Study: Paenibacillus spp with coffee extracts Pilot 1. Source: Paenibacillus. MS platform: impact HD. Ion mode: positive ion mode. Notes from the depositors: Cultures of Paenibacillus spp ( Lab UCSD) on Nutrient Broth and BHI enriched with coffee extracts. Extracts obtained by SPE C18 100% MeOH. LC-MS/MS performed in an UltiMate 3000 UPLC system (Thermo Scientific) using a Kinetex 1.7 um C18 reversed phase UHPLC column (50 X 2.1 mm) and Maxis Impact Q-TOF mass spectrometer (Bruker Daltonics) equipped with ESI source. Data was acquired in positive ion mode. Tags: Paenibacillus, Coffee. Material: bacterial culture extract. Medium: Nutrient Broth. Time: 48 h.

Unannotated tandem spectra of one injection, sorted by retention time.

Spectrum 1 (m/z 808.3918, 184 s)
> 70.0318; 215
> 86.0655; 185
> 120.0543; 192
> 129.0770; 189
> 136.0517; 171
> 155.0596; 195
> 166.0647; 279
> 169.1128; 605
> 183.1297; 173
> 197.1099; 611
> 229.1382; 356
> 244.1147; 173
> 263.1258; 834
> 318.1348; 267
> 326.1612; 999
> 327.1640; 174
> 383.1849; 194
> 518.2582; 349
> 546.2526; 441
> 547.2560; 161
> 588.3022; 383
> 589.3056; 160

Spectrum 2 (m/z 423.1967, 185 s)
> 70.0317; 85
> 84.0498; 102
> 86.0655; 120
> 110.0435; 135
> 120.0544; 999
> 121.0581; 102
> 129.0768; 222
> 130.0396; 63
> 132.0568; 52
> 136.0511; 63
> 146.0369; 132
> 156.0540; 48
> 159.0694; 184
> 170.0390; 57
> 177.0816; 45
> 183.1288; 46
> 188.0512; 516
> 189.0554; 83
> 191.0985; 155
> 197.1094; 41
> 205.0786; 61
> 226.1037; 39

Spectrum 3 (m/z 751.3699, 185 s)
> 70.0320; 185
> 120.0543; 179
> 136.0511; 317
> 166.0651; 347
> 169.1125; 374
> 181.0773; 143
> 197.1100; 476
> 209.0747; 200
> 233.1127; 525
> 261.1096; 740
> 262.1130; 135
> 263.1255; 983
> 264.1284; 173
> 326.1616; 718
> 327.1640; 131
> 342.1718; 184
> 360.1832; 363
> 392.1741; 127
> 461.2349; 227
> 489.2310; 999
> 490.2350; 332
> 751.3683; 681

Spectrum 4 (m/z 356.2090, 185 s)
> 70.0315; 131
> 84.0137; 295
> 84.0492; 153
> 86.0658; 999
> 87.0687; 66
> 103.0251; 46
> 110.0438; 213
> 112.0583; 50
> 115.0596; 46
> 120.0542; 373
> 127.0609; 46
> 129.0407; 285
> 129.0774; 199
> 130.0416; 50
> 132.0769; 169
> 136.0511; 82
> 169.1111; 52
> 175.0994; 41
> 183.1298; 41
> 195.1311; 100
> 197.1099; 662
> 198.1126; 90

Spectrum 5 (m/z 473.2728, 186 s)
> 70.0321; 408
> 84.0496; 72
> 86.0656; 341
> 110.0436; 125
> 120.0545; 405
> 127.0609; 82
> 129.0773; 204
> 136.0520; 82
> 143.0944; 66
> 155.0596; 91
> 155.0955; 103
> 167.0610; 149
> 169.1124; 122
> 183.1292; 328
> 197.1097; 75
> 201.1044; 104
> 211.1269; 152
> 217.1170; 308
> 229.1388; 999
> 230.1422; 171
> 245.1136; 83
> 263.1262; 80

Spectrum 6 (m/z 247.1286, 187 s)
> 70.0318; 29
> 72.0475; 64
> 84.0508; 26
> 85.0088; 37
> 91.0242; 75
> 103.0255; 149
> 105.0415; 57
> 110.0437; 65
> 113.0074; 189
> 117.0430; 78
> 120.0542; 999
> 121.0573; 46
> 129.0443; 37
> 130.0407; 41
> 131.0484; 26
> 132.0554; 32
> 142.0540; 30
> 156.0658; 62
> 157.0794; 39
> 174.1069; 534
> 175.1118; 33
> 231.1091; 34

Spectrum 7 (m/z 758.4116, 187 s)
> 70.0316; 213
> 86.0658; 220
> 120.0548; 262
> 129.0770; 215
> 155.0589; 284
> 169.1125; 266
> 183.1290; 278
> 197.1100; 199
> 199.0898; 146
> 211.1272; 218
> 217.1167; 338
> 227.0870; 389
> 229.1029; 144
> 229.1386; 635
> 244.1147; 713
> 245.1139; 286
> 268.1523; 175
> 344.1724; 999
> 345.1756; 193
> 360.1841; 248
> 530.2947; 143
> 588.3022; 330

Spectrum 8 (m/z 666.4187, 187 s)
> 70.0318; 282
> 86.0660; 366
> 120.0546; 471
> 129.0771; 334
> 136.0511; 274
> 155.0587; 266
> 169.1122; 174
> 183.1292; 887
> 197.1100; 212
> 198.1062; 146
> 211.1266; 999
> 212.0863; 228
> 226.1024; 501
> 229.1387; 929
> 243.1193; 165
> 244.1141; 250
> 326.1967; 391
> 328.2131; 204
> 343.1882; 545
> 357.2046; 777
> 358.2064; 184
> 666.4172; 472

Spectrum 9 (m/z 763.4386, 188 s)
> 70.0321; 175
> 86.0657; 229
> 120.0547; 286
> 127.0615; 137
> 129.0771; 219
> 136.0518; 172
> 147.0538; 135
> 155.0592; 343
> 169.1120; 303
> 183.1290; 238
> 197.1104; 199
> 211.1271; 239
> 217.1165; 110
> 226.1018; 109
> 229.1386; 983
> 230.1415; 138
> 244.1141; 999
> 245.1148; 224
> 302.1393; 133
> 427.2497; 199
> 440.2433; 142
> 530.2951; 198

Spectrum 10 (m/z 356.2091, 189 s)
> 70.0311; 161
> 84.0132; 338
> 84.0495; 128
> 86.0656; 999
> 87.0689; 88
> 110.0434; 348
> 112.0596; 61
> 113.0424; 55
> 120.0548; 369
> 121.0590; 53
> 129.0415; 93
> 129.0771; 238
> 132.0771; 234
> 136.0513; 102
> 141.0433; 80
> 156.0578; 59
> 159.0700; 69
> 170.0398; 63
> 183.1291; 53
> 195.1306; 185
> 197.1103; 505
> 198.1129; 71

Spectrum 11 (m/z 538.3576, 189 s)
> 70.0318; 165
> 84.0495; 33
> 86.0656; 128
> 110.0435; 40
> 120.0544; 190
> 126.0290; 33
> 129.0770; 71
> 136.0510; 78
> 155.0592; 34
> 169.1128; 150
> 183.1296; 450
> 184.1331; 61
> 197.1096; 133
> 211.1266; 600
> 212.1294; 95
> 215.1215; 162
> 229.1384; 999
> 230.1416; 154
> 310.2010; 101
> 328.2126; 47
> 495.2666; 64
> 538.3566; 63

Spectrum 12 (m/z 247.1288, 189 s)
> 70.0322; 399
> 83.0293; 92
> 84.0500; 208
> 86.0660; 71
> 93.0162; 87
> 98.0338; 68
> 103.0262; 175
> 105.0411; 69
> 110.0435; 585
> 112.0599; 122
> 113.0083; 156
> 118.0382; 58
> 120.0543; 999
> 121.0606; 94
> 129.0762; 68
> 130.0415; 68
> 154.0503; 277
> 174.1071; 395
> 175.1068; 84
> 176.0989; 133
> 231.1077; 236
> 232.1045; 64

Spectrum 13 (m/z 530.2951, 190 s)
> 70.0319; 150
> 86.0656; 33
> 120.0547; 121
> 127.0613; 428
> 128.0643; 38
> 129.0769; 26
> 155.0591; 515
> 156.0614; 65
> 183.1295; 58
> 217.1165; 48
> 229.1387; 999
> 230.1417; 160
> 245.1139; 21
> 256.1308; 23
> 274.1421; 32
> 284.1268; 90
> 302.1379; 45
> 376.2153; 28

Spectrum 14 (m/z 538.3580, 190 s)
> 70.0319; 186
> 86.0656; 138
> 110.0436; 59
> 120.0545; 187
> 126.0296; 39
> 129.0772; 115
> 136.0514; 97
> 155.0591; 50
> 169.1123; 162
> 183.1295; 495
> 184.1326; 65
> 197.1096; 156
> 211.1265; 599
> 212.1289; 105
> 215.1211; 202
> 217.1164; 44
> 229.1386; 999
> 230.1418; 153
> 310.2017; 118
> 328.2119; 48
> 495.2672; 49
> 538.3555; 64

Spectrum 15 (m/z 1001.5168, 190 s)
> 120.0543; 64
> 155.0590; 64
> 183.1290; 72
> 229.1381; 127
> 230.0974; 162
> 233.1129; 65
> 244.1131; 71
> 261.1096; 64
> 337.2137; 198
> 341.1720; 77
> 360.1841; 77
> 365.2107; 270
> 427.2477; 93
> 594.3237; 419
> 595.3265; 146
> 741.3954; 70
> 744.4079; 66
> 772.4054; 157
> 773.4069; 63
> 998.5350; 83
> 999.5347; 83
> 1001.5150; 999

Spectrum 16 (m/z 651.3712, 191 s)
> 70.0322; 171
> 86.0653; 214
> 120.0544; 282
> 129.0772; 243
> 136.0513; 157
> 155.0588; 120
> 171.0551; 90
> 183.1294; 541
> 195.0942; 120
> 197.1104; 146
> 211.1261; 658
> 229.1380; 135
> 233.1353; 94
> 263.1251; 254
> 280.1887; 272
> 308.1855; 190
> 312.1803; 119
> 322.1659; 295
> 326.1966; 112
> 330.1925; 491
> 427.2491; 999
> 428.2517; 307

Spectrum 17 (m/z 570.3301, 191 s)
> 70.0317; 294
> 86.0657; 327
> 110.0437; 121
> 120.0542; 356
> 129.0767; 196
> 136.0522; 110
> 155.0593; 169
> 169.1120; 108
> 183.1295; 499
> 185.1448; 103
> 197.1092; 112
> 201.1048; 98
> 211.1266; 507
> 217.1165; 149
> 229.1384; 363
> 245.1137; 91
> 247.0961; 535
> 248.0988; 99
> 263.1253; 999
> 264.1293; 137
> 360.1832; 980
> 361.1872; 220

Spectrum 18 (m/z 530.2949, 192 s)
> 70.0319; 228
> 84.0499; 80
> 86.0656; 307
> 110.0442; 177
> 120.0547; 477
> 127.0610; 392
> 129.0770; 228
> 136.0511; 141
> 143.0942; 116
> 155.0593; 559
> 159.0693; 74
> 169.1124; 83
> 183.1295; 191
> 197.1103; 85
> 201.1049; 105
> 211.1259; 73
> 217.1168; 129
> 229.1384; 999
> 230.1420; 172
> 245.1138; 72
> 284.1268; 107
> 302.1384; 118

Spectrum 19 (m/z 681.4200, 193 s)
> 70.0318; 140
> 86.0655; 167
> 120.0546; 217
> 129.0771; 151
> 136.0515; 116
> 155.0596; 94
> 183.1297; 737
> 184.1322; 83
> 211.1266; 999
> 212.1297; 134
> 215.1212; 96
> 229.1391; 217
> 243.1188; 84
> 244.1161; 103
> 261.1314; 179
> 324.2180; 119
> 326.1964; 106
> 358.1889; 861
> 359.1925; 179
> 360.1855; 98
> 421.2745; 80
> 681.4187; 340

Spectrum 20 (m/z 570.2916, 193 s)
> 70.0320; 229
> 86.0657; 122
> 120.0548; 197
> 126.0295; 106
> 129.0775; 84
> 169.1122; 182
> 183.0929; 74
> 183.1298; 150
> 195.0937; 84
> 197.1095; 160
> 211.1266; 127
> 217.1169; 170
> 229.1386; 142
> 245.1136; 134
> 263.1255; 999
> 264.1283; 182
> 279.1580; 76
> 360.1830; 857
> 361.1862; 215
> 376.2154; 145
> 473.2713; 344
> 474.2760; 97

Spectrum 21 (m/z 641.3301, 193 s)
> 70.0319; 132
> 86.0660; 86
> 120.0545; 452
> 181.0776; 80
> 183.1294; 999
> 184.1327; 130
> 189.1042; 81
> 209.0744; 72
> 211.1265; 280
> 217.1167; 162
> 229.1384; 82
> 245.1137; 174
> 286.1638; 484
> 287.1668; 86
> 328.1558; 83
> 330.2077; 256
> 356.1513; 73
> 425.2131; 125
> 433.2372; 119
> 453.2079; 108
> 538.2995; 170
> 539.3022; 77

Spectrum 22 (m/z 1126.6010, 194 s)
> 183.1300; 142
> 229.1391; 117
> 244.1494; 147
> 245.1158; 65
> 263.1242; 89
> 286.1646; 142
> 337.2144; 233
> 344.1720; 72
> 360.1833; 230
> 365.2109; 279
> 372.1467; 77
> 427.2504; 76
> 433.2385; 74
> 519.2206; 59
> 538.3020; 99
> 566.2950; 121
> 608.3762; 258
> 609.3730; 82
> 641.3273; 68
> 663.3155; 64
> 1124.6281; 66
> 1126.6014; 999

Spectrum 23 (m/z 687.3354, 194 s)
> 70.0320; 229
> 86.0657; 280
> 120.0548; 390
> 129.0770; 214
> 136.0517; 166
> 155.0591; 320
> 183.1291; 320
> 197.1095; 145
> 201.1048; 133
> 211.1267; 294
> 212.0856; 181
> 217.0663; 138
> 217.1163; 170
> 229.1386; 999
> 230.1393; 135
> 244.1150; 169
> 245.1143; 222
> 263.1258; 288
> 286.1626; 125
> 360.1829; 794
> 361.1862; 179
> 685.3765; 162

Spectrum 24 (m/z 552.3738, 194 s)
> 70.0320; 218
> 86.0657; 251
> 110.0440; 88
> 120.0546; 232
> 126.0297; 138
> 129.0775; 114
> 136.0520; 110
> 155.0591; 97
> 183.1295; 837
> 184.1331; 85
> 195.0941; 97
> 211.1267; 739
> 212.1293; 109
> 229.1386; 273
> 230.0986; 104
> 245.1710; 125
> 308.1860; 167
> 326.1972; 250
> 342.2294; 351
> 343.2310; 101
> 439.2860; 999
> 440.2890; 325

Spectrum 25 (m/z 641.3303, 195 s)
> 70.0319; 174
> 86.0659; 93
> 120.0545; 482
> 129.0772; 56
> 181.0773; 85
> 183.1294; 999
> 184.1327; 124
> 189.1039; 82
> 209.0751; 92
> 211.1271; 257
> 217.1162; 134
> 229.1391; 60
> 245.1135; 169
> 286.1640; 419
> 287.1670; 77
> 328.1561; 75
> 330.2076; 236
> 360.1827; 61
> 425.2137; 119
> 433.2388; 99
> 453.2081; 91
> 538.2999; 118

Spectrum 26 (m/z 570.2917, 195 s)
> 70.0319; 220
> 86.0659; 82
> 120.0546; 163
> 126.0294; 117
> 169.1126; 255
> 183.0927; 59
> 183.1296; 122
> 195.0945; 97
> 197.1103; 228
> 211.1263; 138
> 217.1166; 218
> 229.1382; 108
> 245.1140; 184
> 263.1254; 999
> 264.1288; 191
> 279.1578; 135
> 342.1732; 60
> 360.1835; 757
> 361.1864; 192
> 376.2157; 216
> 473.2716; 592
> 474.2748; 154

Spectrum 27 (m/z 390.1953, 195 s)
> 70.0325; 37
> 84.0135; 81
> 84.0499; 27
> 86.0658; 184
> 103.0256; 42
> 110.0437; 52
> 120.0546; 999
> 121.0577; 115
> 129.0764; 50
> 130.0399; 21
> 132.0771; 73
> 136.0522; 29
> 166.0643; 80
> 186.0719; 98
> 197.1091; 92
> 231.0967; 199
> 232.1004; 34

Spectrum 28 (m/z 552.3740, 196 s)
> 70.0318; 245
> 86.0656; 270
> 110.0442; 91
> 120.0545; 296
> 126.0296; 117
> 129.0770; 127
> 136.0508; 80
> 155.0594; 77
> 183.1295; 872
> 184.1320; 107
> 195.0937; 96
> 199.1627; 80
> 211.1269; 743
> 212.1292; 101
> 229.1385; 294
> 245.1705; 112
> 308.1861; 143
> 326.1969; 272
> 342.2289; 349
> 343.2314; 87
> 439.2863; 999
> 440.2896; 273

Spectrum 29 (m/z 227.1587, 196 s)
> 69.0363; 142
> 70.0330; 37
> 72.0113; 71
> 83.0285; 38
> 84.0493; 74
> 85.0095; 42
> 86.0657; 915
> 87.0695; 44
> 98.0663; 112
> 110.0436; 120
> 112.0597; 34
> 113.0082; 137
> 114.0650; 247
> 126.0645; 77
> 154.1364; 999
> 155.1401; 65
> 170.0817; 38
> 181.0780; 48
> 182.0637; 225
> 182.1336; 175
> 199.1611; 71
> 227.1591; 49

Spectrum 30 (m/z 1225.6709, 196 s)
> 183.1304; 27
> 217.1177; 65
> 244.1509; 72
> 245.1148; 20
> 252.1198; 22
> 337.2146; 149
> 338.2160; 23
> 360.1842; 18
> 365.2107; 201
> 366.2143; 38
> 399.1964; 33
> 454.2989; 40
> 471.2199; 41
> 590.2969; 29
> 608.3770; 273
> 609.3779; 93
> 610.3469; 19
> 610.3752; 18
> 618.2901; 40
> 852.5044; 42
> 853.5012; 19
> 1225.6694; 999

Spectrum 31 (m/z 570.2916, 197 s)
> 70.0319; 212
> 86.0660; 91
> 120.0547; 191
> 126.0291; 101
> 129.0769; 78
> 169.1124; 222
> 183.0934; 62
> 183.1295; 160
> 195.0943; 84
> 197.1098; 192
> 211.1270; 187
> 217.1168; 196
> 229.1389; 151
> 245.1131; 155
> 263.1252; 999
> 264.1285; 178
> 279.1566; 102
> 360.1836; 672
> 361.1858; 185
> 376.2154; 173
> 473.2713; 408
> 474.2740; 113

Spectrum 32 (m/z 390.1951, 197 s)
> 70.0317; 94
> 84.0133; 97
> 84.0493; 92
> 86.0658; 282
> 110.0435; 189
> 112.0599; 52
> 115.0595; 58
> 120.0546; 999
> 121.0585; 92
> 129.0771; 143
> 132.0769; 67
> 136.0517; 66
> 156.0538; 53
> 166.0649; 63
> 175.0989; 55
> 183.1294; 47
> 186.0706; 91
> 197.1095; 71
> 229.1151; 67
> 229.1381; 52
> 231.0975; 131
> 253.1506; 42

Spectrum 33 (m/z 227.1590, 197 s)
> 69.0368; 46
> 70.0333; 104
> 72.0115; 257
> 83.0296; 43
> 86.0657; 605
> 87.0689; 62
> 98.0674; 237
> 110.0437; 131
> 112.0843; 61
> 113.0074; 65
> 114.0160; 53
> 114.0640; 495
> 125.0466; 85
> 154.1361; 999
> 155.1400; 53
> 181.0768; 47
> 182.0632; 163
> 182.1343; 492
> 183.0730; 46
> 199.1606; 96
> 225.1218; 67
> 227.1587; 150

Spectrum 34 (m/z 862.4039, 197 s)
> 70.0318; 81
> 120.0544; 64
> 166.0650; 135
> 169.1125; 323
> 197.1102; 187
> 209.0744; 62
> 229.1385; 61
> 263.1252; 999
> 264.1281; 138
> 298.1649; 84
> 326.1610; 659
> 327.1637; 120
> 360.1828; 58
> 372.1476; 387
> 373.1519; 83
> 374.1615; 76
> 443.2229; 214
> 444.2277; 60
> 471.2192; 262
> 472.2233; 73
> 588.3002; 108
> 600.2649; 130

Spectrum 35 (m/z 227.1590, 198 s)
> 69.0354; 51
> 72.0118; 319
> 84.0490; 57
> 86.0658; 830
> 87.0698; 88
> 95.0300; 67
> 95.0557; 51
> 96.0512; 63
> 98.0677; 310
> 110.0432; 79
> 112.0848; 132
> 113.0067; 92
> 114.0145; 70
> 114.0645; 794
> 115.0693; 76
> 154.1364; 999
> 155.1403; 63
> 182.0641; 129
> 182.1338; 632
> 183.1373; 66
> 199.1626; 90
> 227.1588; 120

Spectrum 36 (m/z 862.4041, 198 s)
> 70.0318; 126
> 120.0548; 87
> 129.0768; 90
> 166.0648; 126
> 169.1125; 344
> 183.1299; 82
> 197.1102; 220
> 211.1267; 95
> 229.1378; 170
> 263.1249; 999
> 264.1287; 155
> 298.1647; 106
> 326.1610; 698
> 327.1635; 123
> 360.1829; 83
> 372.1477; 417
> 373.1513; 88
> 443.2240; 204
> 471.2196; 233
> 472.2213; 93
> 588.3015; 104
> 600.2672; 125

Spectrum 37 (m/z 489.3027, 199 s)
> 70.0318; 306
> 84.0495; 82
> 86.0659; 427
> 110.0434; 105
> 120.0546; 942
> 121.0583; 90
> 129.0773; 161
> 136.0513; 88
> 183.1295; 999
> 184.1334; 143
> 211.1263; 473
> 212.1288; 82
> 217.1165; 433
> 218.1190; 81
> 227.1588; 232
> 229.1370; 89
> 233.1493; 147
> 245.1136; 337
> 245.1711; 112
> 261.1459; 548
> 262.1488; 99
> 342.2296; 188

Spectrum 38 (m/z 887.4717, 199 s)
> 120.0542; 67
> 155.0591; 78
> 183.1298; 116
> 211.1269; 110
> 229.1385; 61
> 233.1125; 104
> 245.1138; 58
> 252.1201; 90
> 261.1097; 112
> 326.1976; 81
> 337.2144; 400
> 338.2173; 70
> 365.2105; 533
> 366.2146; 107
> 408.1855; 58
> 480.2784; 620
> 481.2810; 137
> 627.3488; 102
> 744.4102; 65
> 772.4073; 145
> 773.4109; 70
> 887.4705; 999

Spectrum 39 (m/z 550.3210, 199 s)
> 70.0319; 83
> 86.0658; 56
> 126.0296; 23
> 183.1295; 374
> 184.1327; 39
> 211.1266; 493
> 212.1293; 56
> 229.1387; 999
> 230.1419; 121
> 306.2061; 39
> 324.2176; 94
> 326.1978; 41
> 342.2293; 52
> 421.2752; 20
> 439.2865; 42

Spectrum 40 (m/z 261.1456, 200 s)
> 86.0655; 46
> 91.0243; 50
> 93.0398; 20
> 98.9466; 22
> 103.0258; 121
> 105.0421; 114
> 110.0437; 43
> 113.0073; 80
> 114.0151; 46
> 114.0641; 54
> 120.0544; 999
> 121.0579; 87
> 129.0455; 23
> 132.0556; 77
> 146.0739; 21
> 148.0525; 20
> 170.0839; 35
> 188.1239; 213
> 189.1274; 24
> 216.1211; 39
> 233.1489; 26

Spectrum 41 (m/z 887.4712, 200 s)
> 120.0547; 78
> 155.0593; 93
> 183.1297; 128
> 211.1267; 134
> 217.1167; 86
> 229.1391; 163
> 233.1135; 82
> 245.1137; 80
> 252.1194; 90
> 261.1100; 105
> 337.2140; 409
> 338.2164; 82
> 344.1726; 97
> 365.2102; 537
> 366.2133; 109
> 383.2217; 123
> 480.2781; 605
> 481.2807; 125
> 552.3745; 77
> 627.3499; 138
> 772.4062; 140
> 887.4708; 999

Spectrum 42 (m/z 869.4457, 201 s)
> 70.0315; 55
> 183.1291; 50
> 199.0899; 89
> 211.1270; 67
> 217.1166; 325
> 227.0864; 279
> 229.1023; 58
> 229.1391; 79
> 245.1136; 104
> 247.1141; 51
> 288.1584; 51
> 324.2179; 52
> 326.1602; 60
> 344.1725; 999
> 345.1759; 170
> 379.1900; 142
> 471.2189; 60
> 491.2462; 49
> 498.2679; 120
> 526.2642; 89
> 588.3018; 210
> 589.3051; 75

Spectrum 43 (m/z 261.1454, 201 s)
> 85.0094; 32
> 86.0658; 98
> 91.0242; 41
> 93.0411; 22
> 98.9461; 56
> 103.0258; 146
> 105.0412; 99
> 110.0439; 97
> 113.0075; 117
> 114.0142; 46
> 114.0650; 34
> 120.0544; 999
> 121.0568; 99
> 130.0398; 28
> 132.0556; 55
> 148.0512; 30
> 156.0527; 38
> 170.0844; 42
> 188.1241; 340
> 189.1267; 32
> 216.1221; 45
> 233.1492; 35

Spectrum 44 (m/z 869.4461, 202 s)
> 70.0315; 110
> 120.0545; 82
> 155.0596; 86
> 183.1297; 164
> 199.0889; 91
> 211.1270; 219
> 217.1159; 404
> 227.0867; 272
> 229.1386; 351
> 244.1130; 126
> 245.1126; 149
> 324.2178; 139
> 326.1617; 104
> 344.1729; 999
> 345.1747; 176
> 360.1825; 88
> 379.1896; 161
> 498.2665; 111
> 526.2625; 95
> 552.3716; 126
> 570.3477; 115
> 588.3012; 219

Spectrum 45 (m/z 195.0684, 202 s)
> 70.0311; 22
> 83.0288; 98
> 109.0124; 41
> 110.0442; 250
> 123.0171; 143
> 124.0850; 36
> 138.0418; 999
> 139.0461; 38
> 154.0518; 43
> 195.0686; 255

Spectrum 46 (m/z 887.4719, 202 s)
> 120.0543; 144
> 155.0595; 134
> 183.1302; 260
> 211.1269; 217
> 217.1174; 182
> 229.1387; 701
> 245.1135; 190
> 261.1106; 176
> 263.1247; 145
> 286.1633; 127
> 337.2145; 433
> 360.1836; 205
> 365.2100; 529
> 383.2212; 999
> 384.2240; 177
> 480.2779; 547
> 481.2815; 151
> 552.3762; 142
> 627.3507; 387
> 628.3509; 130
> 772.4073; 132
> 887.4691; 870

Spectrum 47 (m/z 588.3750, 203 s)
> 70.0319; 134
> 86.0658; 219
> 120.0545; 270
> 183.1295; 623
> 184.1328; 75
> 199.1620; 135
> 211.1266; 605
> 212.1298; 90
> 217.1165; 699
> 218.1198; 115
> 227.1591; 86
> 231.1543; 193
> 245.1134; 999
> 246.1165; 194
> 324.2178; 192
> 358.2036; 501
> 359.2068; 144
> 441.3017; 148
> 443.2967; 132
> 471.2917; 172
> 472.2949; 70
> 588.3742; 182

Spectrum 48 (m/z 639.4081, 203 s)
> 70.0315; 117
> 86.0655; 75
> 120.0545; 128
> 127.0609; 175
> 155.0595; 352
> 173.1081; 98
> 183.1294; 802
> 201.1053; 107
> 211.1269; 584
> 217.1163; 135
> 229.1386; 999
> 230.1415; 125
> 245.1133; 103
> 245.1711; 111
> 266.1007; 65
> 284.1270; 137
> 298.1644; 170
> 302.1379; 92
> 342.2293; 597
> 343.2318; 73
> 399.1953; 101
> 484.2883; 68

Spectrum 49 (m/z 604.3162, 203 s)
> 70.0318; 98
> 86.0655; 61
> 104.0245; 88
> 120.0546; 195
> 129.0770; 43
> 136.0516; 41
> 143.0938; 49
> 171.0919; 42
> 183.1295; 163
> 201.0869; 102
> 211.1267; 67
> 217.1172; 93
> 229.0845; 89
> 229.1386; 999
> 230.1412; 102
> 245.1133; 79
> 268.1524; 144
> 358.1499; 47
> 376.1614; 228
> 376.2148; 50
> 377.1650; 62
> 604.3152; 53

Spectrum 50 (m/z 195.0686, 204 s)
> 69.0099; 23
> 70.0317; 30
> 83.0295; 93
> 98.0304; 28
> 109.0116; 46
> 110.0438; 314
> 111.0282; 23
> 123.0163; 164
> 137.0470; 54
> 138.0419; 999
> 139.0431; 35
> 153.0802; 24
> 154.0511; 48
> 195.0689; 234

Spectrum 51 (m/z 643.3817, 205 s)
> 70.0318; 103
> 120.0544; 114
> 127.0612; 270
> 155.0592; 512
> 183.1295; 999
> 184.1327; 116
> 211.1265; 679
> 212.1299; 95
> 217.1164; 151
> 229.1386; 173
> 245.1139; 102
> 245.1711; 154
> 274.1422; 73
> 284.1271; 220
> 302.1385; 139
> 342.2293; 764
> 343.2321; 191
> 371.2012; 90
> 399.1951; 126
> 484.2878; 78
> 512.2833; 69
> 643.3818; 72

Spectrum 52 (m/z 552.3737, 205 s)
> 70.0318; 150
> 86.0657; 119
> 110.0437; 33
> 120.0547; 75
> 126.0289; 25
> 129.0768; 47
> 136.0511; 52
> 183.1293; 436
> 184.1322; 60
> 211.1267; 449
> 212.1301; 71
> 229.1386; 999
> 230.1415; 149
> 306.2061; 44
> 324.2175; 80
> 325.2213; 25
> 342.2281; 41
> 439.2858; 30
> 552.3738; 55

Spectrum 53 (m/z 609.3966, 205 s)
> 70.0317; 136
> 86.0654; 47
> 115.0596; 23
> 120.0543; 67
> 129.0768; 37
> 143.0945; 85
> 155.0592; 24
> 171.0921; 76
> 183.1297; 304
> 184.1325; 47
> 211.1264; 131
> 229.1387; 999
> 230.1413; 163
> 231.1443; 25
> 268.1521; 350
> 269.1546; 70
> 342.2297; 22
> 353.2467; 57
> 381.2411; 44
> 398.1990; 22
> 439.2847; 61
> 511.2862; 68

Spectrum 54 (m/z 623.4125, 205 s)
> 70.0321; 95
> 86.0654; 68
> 120.0544; 77
> 157.1115; 81
> 183.1291; 262
> 185.1084; 89
> 211.1269; 154
> 229.1385; 809
> 230.1417; 111
> 282.1682; 198
> 289.9308; 75
> 331.9448; 128
> 351.9512; 89
> 393.9643; 224
> 413.9706; 157
> 415.9671; 138
> 455.9834; 208
> 475.9898; 228
> 477.9851; 398
> 540.0042; 999
> 541.0063; 93
> 558.0150; 313

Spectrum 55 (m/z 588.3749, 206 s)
> 70.0318; 191
> 86.0656; 293
> 120.0544; 359
> 183.1296; 711
> 184.1328; 95
> 199.1620; 141
> 211.1267; 693
> 212.1301; 112
> 217.1165; 755
> 218.1198; 117
> 227.1586; 79
> 231.1540; 183
> 245.1135; 999
> 246.1165; 197
> 263.1250; 174
> 324.2180; 194
> 358.2035; 440
> 359.2066; 124
> 441.3021; 123
> 443.2972; 106
> 471.2920; 159
> 588.3745; 157

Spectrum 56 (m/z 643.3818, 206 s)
> 70.0319; 154
> 86.0659; 95
> 120.0545; 170
> 127.0612; 282
> 155.0591; 519
> 183.1295; 999
> 184.1327; 137
> 211.1265; 747
> 212.1290; 101
> 217.1170; 138
> 229.1390; 145
> 245.1133; 107
> 245.1707; 153
> 274.1420; 77
> 284.1270; 227
> 302.1387; 165
> 342.2291; 692
> 343.2324; 178
> 371.2008; 77
> 399.1956; 115
> 484.2884; 84
> 643.3785; 81

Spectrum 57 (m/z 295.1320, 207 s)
> 70.0319; 21
> 84.0505; 30
> 85.0092; 25
> 91.0244; 50
> 103.0256; 115
> 110.0435; 42
> 113.0070; 108
> 120.0545; 999
> 121.0577; 72
> 130.0404; 167
> 131.0477; 64
> 148.0525; 27
> 204.0730; 20
> 205.0829; 41
> 222.1109; 208
> 223.1151; 28

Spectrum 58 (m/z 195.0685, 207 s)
> 70.0315; 28
> 83.0289; 90
> 98.0306; 21
> 109.0116; 30
> 110.0437; 241
> 123.0163; 168
> 138.0416; 999
> 139.0446; 37
> 195.0684; 276

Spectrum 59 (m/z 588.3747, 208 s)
> 70.0318; 286
> 86.0656; 310
> 120.0545; 408
> 183.1294; 849
> 184.1330; 119
> 199.1618; 109
> 211.1266; 944
> 212.1295; 117
> 217.1164; 582
> 218.1198; 106
> 229.1390; 77
> 231.1539; 125
> 245.1135; 719
> 246.1170; 155
> 263.1251; 999
> 264.1285; 162
> 324.2176; 204
> 358.2043; 295
> 359.2061; 86
> 441.3023; 88
> 471.2934; 90
> 588.3731; 104

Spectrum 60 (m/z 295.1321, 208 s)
> 70.0319; 27
> 84.0501; 24
> 85.0091; 32
> 86.0657; 21
> 91.0242; 52
> 103.0258; 117
> 110.0437; 64
> 112.0585; 26
> 113.0074; 120
> 120.0545; 999
> 121.0581; 78
> 130.0399; 156
> 131.0480; 53
> 148.0522; 26
> 205.0834; 46
> 222.1114; 171
> 223.1152; 34
